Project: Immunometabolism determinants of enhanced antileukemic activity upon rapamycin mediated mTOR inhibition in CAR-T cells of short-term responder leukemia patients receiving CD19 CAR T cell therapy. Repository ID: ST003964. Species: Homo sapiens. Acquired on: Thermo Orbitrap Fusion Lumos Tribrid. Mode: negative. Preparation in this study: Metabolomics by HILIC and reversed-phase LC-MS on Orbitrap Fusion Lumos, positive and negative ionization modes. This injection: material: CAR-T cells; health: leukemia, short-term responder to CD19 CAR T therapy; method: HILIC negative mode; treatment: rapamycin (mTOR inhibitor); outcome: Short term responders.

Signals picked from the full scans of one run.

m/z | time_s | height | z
114.921 | 581 | 6.8e4 | -
341.037 | 581 | 6.6e4 | -
145.051 | 581 | 6.5e4 | -
511.129 | 581 | 5.3e4 | -
233.062 | 581 | 4.6e4 | -
231.087 | 581 | 4.3e4 | -
250.053 | 581 | 1.9e5 | 1
165.081 | 581 | 1.9e5 | -
302.055 | 581 | 4.6e4 | -
307.086 | 582 | 5.3e4 | -
98.972 | 582 | 4.6e5 | -
123.902 | 582 | 2.5e5 | -
187.098 | 582 | 4.2e4 | -
116.934 | 583 | 5.1e4 | -
329.081 | 583 | 1.1e5 | -
405.067 | 583 | 4.7e4 | -
130.087 | 584 | 4.5e5 | 1
119.947 | 584 | 1.9e5 | -
325.089 | 584 | 1.2e5 | -
298.070 | 584 | 6.5e4 | -
114.920 | 584 | 5.4e4 | -
119.017 | 586 | 4.8e5 | -
235.954 | 586 | 4.1e5 | -
98.025 | 586 | 2.6e5 | -
114.921 | 586 | 5.2e4 | -
286.951 | 586 | 4.7e4 | -
116.972 | 587 | 1.5e5 | -
282.084 | 587 | 1.0e5 | -
158.993 | 587 | 5.9e4 | -
100.004 | 587 | 5.7e4 | -
144.924 | 588 | 7.2e4 | -
198.897 | 588 | 4.9e4 | -
102.010 | 589 | 2.1e5 | -
116.010 | 589 | 1.7e5 | -
325.024 | 589 | 5.9e4 | -
352.043 | 589 | 5.6e4 | -
154.947 | 589 | 2.2e5 | -
234.976 | 589 | 1.9e5 | -
254.961 | 589 | 1.7e5 | -
314.929 | 589 | 1.3e5 | -
